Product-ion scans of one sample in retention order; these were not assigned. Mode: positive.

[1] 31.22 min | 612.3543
#1 150.0908: 3
#2 204.1127: 7
#3 279.1505: 3
#4 303.1491: 9
#5 304.1532: 3
#6 305.1659: 3
#7 321.1593: 13
#8 331.1434: 12
#9 332.1481: 3
#10 363.1705: 3
#11 453.2642: 7
#12 480.2753: 48
#13 481.2784: 18
#14 536.3387: 22
#15 537.3409: 9
#16 580.3275: 15
#17 581.3273: 7
#18 612.3542: 100

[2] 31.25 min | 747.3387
#1 129.0545: 8
#2 238.1432: 31
#3 239.1471: 9
#4 293.1280: 9
#5 331.1060: 13
#6 363.1332: 58
#7 364.1364: 19
#8 397.2108: 7
#9 420.1696: 8
#10 434.1856: 16
#11 435.1903: 7
#12 462.1811: 48
#13 463.1858: 25
#14 464.1905: 7
#15 494.2090: 9
#16 522.2006: 27
#17 523.2044: 7
#18 747.3373: 100

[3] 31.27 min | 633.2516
#1 107.9670: 4
#2 155.0705: 4
#3 163.0379: 4
#4 227.9850: 4
#5 362.3759: 4
#6 405.3591: 4
#7 417.1503: 16
#8 443.1665: 8
#9 586.8453: 4
#10 633.2496: 100

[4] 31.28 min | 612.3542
#1 60.9093: 2
#2 104.9462: 2
#3 150.0916: 4
#4 204.1137: 8
#5 303.1490: 11
#6 305.1624: 3
#7 321.1582: 13
#8 331.1440: 13
#9 453.2655: 6
#10 480.2749: 55
#11 481.2781: 20
#12 536.3364: 22
#13 537.3378: 9
#14 538.3473: 3
#15 580.3259: 23
#16 581.3304: 10
#17 612.3540: 100

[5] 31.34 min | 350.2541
#1 56.0499: 7
#2 105.0732: 40
#3 107.0522: 8
#4 109.0315: 9
#5 133.1042: 100
#6 134.1076: 7
#7 135.0830: 14
#8 143.0889: 24
#9 156.1210: 8
#10 171.1198: 100
#11 172.1221: 14
#12 189.8527: 6
#13 218.1567: 11
#14 295.1140: 6
#15 310.2362: 15
#16 319.1441: 7
#17 342.6619: 6
#18 350.2550: 55

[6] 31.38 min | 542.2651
#1 301.1342: 5
#2 303.1485: 12
#3 305.1642: 8
#4 321.1606: 5
#5 331.1423: 10
#6 333.1582: 7
#7 349.1554: 6
#8 381.1794: 6
#9 390.1419: 9
#10 397.2117: 9
#11 482.2435: 6
#12 483.2458: 4
#13 502.2092: 7
#14 510.2386: 100
#15 511.2424: 38
#16 540.2322: 6
#17 540.7402: 9
#18 542.2638: 78

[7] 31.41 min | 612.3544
#1 114.1301: 3
#2 128.1286: 4
#3 303.1483: 7
#4 305.1647: 12
#5 321.1606: 10
#6 331.1429: 10
#7 332.1422: 6
#8 333.1569: 5
#9 406.7035: 4
#10 453.2608: 5
#11 480.2758: 47
#12 481.2763: 21
#13 536.3384: 23
#14 537.3396: 9
#15 579.2587: 12
#16 580.3279: 18
#17 581.3315: 9
#18 612.3557: 100

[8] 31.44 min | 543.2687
#1 303.1484: 7
#2 305.1651: 12
#3 321.1606: 6
#4 331.1439: 12
#5 333.1593: 10
#6 341.1494: 6
#7 349.1545: 14
#8 365.1862: 8
#9 367.1635: 10
#10 381.1805: 19
#11 390.1454: 6
#12 396.2031: 11
#13 397.2122: 21
#14 398.2160: 7
#15 510.2384: 100
#16 511.2415: 43
#17 512.2452: 9
#18 543.2665: 42

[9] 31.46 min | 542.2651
#1 303.1477: 9
#2 305.1647: 8
#3 321.1606: 6
#4 331.1429: 10
#5 333.1596: 8
#6 341.1500: 6
#7 349.1548: 10
#8 365.1849: 8
#9 367.1662: 8
#10 381.1813: 21
#11 390.1450: 6
#12 396.2046: 9
#13 397.2115: 24
#14 482.2453: 7
#15 510.2390: 100
#16 511.2414: 40
#17 540.7372: 10
#18 542.2650: 83

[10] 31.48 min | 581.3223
#1 75.0444: 6
#2 105.0695: 3
#3 109.8823: 3
#4 119.0859: 3
#5 143.0853: 3
#6 161.0964: 7
#7 221.1174: 5
#8 267.1129: 24
#9 268.1122: 3
#10 297.1595: 79
#11 298.1633: 16
#12 358.9788: 4
#13 395.1910: 3
#14 397.2091: 4
#15 579.2820: 13
#16 579.7870: 16
#17 581.3218: 100

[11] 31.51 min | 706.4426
#1 331.1445: 6
#2 335.1394: 4
#3 341.1497: 4
#4 345.1565: 2
#5 349.1551: 15
#6 350.1591: 3
#7 365.1870: 5
#8 367.1651: 11
#9 381.1809: 18
#10 382.1838: 4
#11 395.1988: 3
#12 396.2064: 2
#13 397.2126: 14
#14 398.2167: 5
#15 436.1976: 3
#16 564.3113: 3
#17 645.9689: 3
#18 706.4423: 100

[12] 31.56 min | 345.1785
#1 65.0896: 4
#2 80.9478: 5
#3 89.0599: 22
#4 107.9669: 8
#5 122.0016: 4
#6 131.8812: 4
#7 133.0859: 16
#8 240.2329: 6
#9 263.2504: 4
#10 327.2013: 12
#11 345.1779: 100

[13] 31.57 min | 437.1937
#1 80.9481: 3
#2 174.0930: 3
#3 203.1604: 3
#4 223.8472: 3
#5 230.1550: 3
#6 357.1481: 13
#7 435.1946: 3
#8 437.1940: 100

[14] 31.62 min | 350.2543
#1 56.0500: 9
#2 59.0316: 4
#3 105.0730: 40
#4 107.0529: 5
#5 109.0317: 8
#6 133.1043: 100
#7 134.1072: 6
#8 135.0837: 19
#9 143.0886: 19
#10 171.1198: 82
#11 172.1221: 13
#12 218.1575: 11
#13 310.2352: 7
#14 319.3650: 5
#15 334.1292: 7
#16 342.1655: 6
#17 350.2547: 54

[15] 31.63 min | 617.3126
#1 181.1478: 5
#2 200.7946: 6
#3 301.0636: 5
#4 327.1361: 12
#5 342.1599: 100
#6 343.1635: 28
#7 358.1901: 12
#8 387.1428: 6
#9 394.1911: 31
#10 395.1961: 13
#11 424.1675: 7
#12 509.2315: 69
#13 510.2358: 56
#14 511.2395: 14
#15 524.2525: 18
#16 525.2601: 28
#17 526.2615: 11
#18 617.3116: 68

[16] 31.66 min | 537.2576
#1 83.0025: 5
#2 85.9235: 5
#3 158.9406: 6
#4 251.9270: 6
#5 275.7402: 6
#6 401.6624: 6
#7 416.6833: 6
#8 505.2283: 9
#9 537.2565: 100

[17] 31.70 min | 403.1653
#1 69.9926: 2
#2 80.9482: 2
#3 84.8663: 2
#4 96.9858: 2
#5 107.9672: 2
#6 113.1446: 2
#7 133.0845: 2
#8 164.9192: 2
#9 355.1063: 7
#10 356.1158: 3
#11 359.1026: 2
#12 371.1384: 24
#13 372.1400: 7
#14 373.1172: 34
#15 374.1217: 17
#16 375.1260: 2
#17 398.6600: 2
#18 403.1649: 100

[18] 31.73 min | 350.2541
#1 56.0499: 7
#2 80.9482: 6
#3 105.0732: 46
#4 107.0522: 7
#5 109.0315: 18
#6 115.0937: 5
#7 133.1042: 100
#8 134.1075: 6
#9 135.0836: 19
#10 143.0885: 23
#11 171.1199: 87
#12 172.1218: 12
#13 195.1225: 5
#14 199.1699: 10
#15 218.1569: 18
#16 310.2339: 15
#17 342.1610: 7
#18 350.2547: 54

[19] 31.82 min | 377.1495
#1 80.9478: 5
#2 146.8797: 2
#3 151.8740: 3
#4 347.1018: 3
#5 361.1194: 4
#6 362.1247: 15
#7 363.1302: 4
#8 375.1337: 4
#9 377.1492: 100

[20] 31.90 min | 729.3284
#1 347.1385: 100
#2 348.1415: 22
#3 353.1853: 19
#4 354.1892: 3
#5 729.3271: 10

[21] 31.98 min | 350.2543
#1 56.0500: 5
#2 105.0731: 39
#3 107.0529: 6
#4 109.0319: 13
#5 133.1043: 79
#6 134.1065: 7
#7 135.0836: 14
#8 143.0885: 20
#9 156.1209: 6
#10 171.1199: 100
#11 172.1225: 13
#12 218.1568: 15
#13 310.2339: 15
#14 319.1443: 8
#15 329.0890: 5
#16 342.1656: 8
#17 350.2549: 58

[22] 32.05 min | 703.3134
#1 279.1123: 11
#2 292.0836: 5
#3 307.1076: 100
#4 308.1109: 19
#5 395.1961: 11
#6 396.2005: 5
#7 397.2115: 4

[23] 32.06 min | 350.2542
#1 80.8997: 5
#2 88.0456: 6
#3 89.0599: 8
#4 93.0364: 6
#5 105.0731: 50
#6 109.0318: 8
#7 133.1042: 98
#8 134.1070: 8
#9 135.0835: 17
#10 143.0886: 29
#11 171.1199: 100
#12 172.1228: 14
#13 218.1572: 10
#14 266.7662: 6
#15 310.2363: 12
#16 335.2776: 12
#17 350.2545: 57

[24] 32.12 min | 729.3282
#1 193.0500: 10
#2 242.1658: 5
#3 295.1422: 5
#4 319.1425: 14
#5 321.1231: 50
#6 322.1268: 6
#7 341.1485: 9
#8 347.1352: 6
#9 397.2108: 19
#10 398.2186: 6
#11 405.1446: 6
#12 435.1913: 100
#13 436.1932: 34
#14 544.2059: 10
#15 559.2318: 27
#16 560.2354: 9
#17 613.2776: 8
#18 729.3259: 99

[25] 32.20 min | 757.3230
#1 331.1081: 3
#2 353.1860: 23
#3 354.1895: 5
#4 359.1019: 19
#5 360.1078: 8
#6 375.1336: 100
#7 376.1368: 29
#8 757.3246: 8

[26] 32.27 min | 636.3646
#1 279.1531: 3
#2 293.1652: 3
#3 305.1639: 11
#4 306.1682: 5
#5 321.1595: 46
#6 322.1623: 11
#7 335.1768: 6
#8 349.1554: 7
#9 353.1429: 2
#10 353.1874: 7
#11 444.2628: 3
#12 560.3477: 14
#13 561.3531: 6
#14 604.3383: 16
#15 605.3425: 6
#16 636.3636: 100

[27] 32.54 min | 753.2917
#1 392.9554: 5
#2 393.0173: 5
#3 501.2428: 5
#4 741.8982: 5
#5 753.2921: 100

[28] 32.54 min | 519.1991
#1 58.0254: 4
#2 89.0599: 15
#3 105.0749: 4
#4 133.0859: 10
#5 519.1984: 100

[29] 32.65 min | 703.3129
#1 279.1128: 9
#2 291.1949: 5
#3 292.0844: 8
#4 307.1074: 100
#5 308.1110: 20
#6 349.1553: 7
#7 365.1866: 4
#8 367.1654: 4
#9 381.1813: 7
#10 395.1962: 70
#11 396.1999: 20
#12 397.2116: 14
#13 467.2527: 12

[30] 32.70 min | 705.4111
#1 251.1183: 4
#2 279.1133: 12
#3 291.1953: 6
#4 292.0847: 9
#5 307.1074: 100
#6 308.1108: 40
#7 309.1130: 7
#8 349.1541: 8
#9 365.1870: 4
#10 367.1670: 4
#11 381.1794: 12
#12 395.1961: 58
#13 396.1995: 42
#14 397.2106: 25
#15 398.2140: 7
#16 467.2540: 12
#17 468.2582: 4
#18 705.4102: 47

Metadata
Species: Mitragyna speciosa
Instrument: Q Exactive Plus
Sample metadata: method: positive mode, Q Exactive Plus; strain: red vein; material: leaf
Study: Mitragyna speciosa alkaloid fraction from MeOH crude extract
Keywords: Natural Product
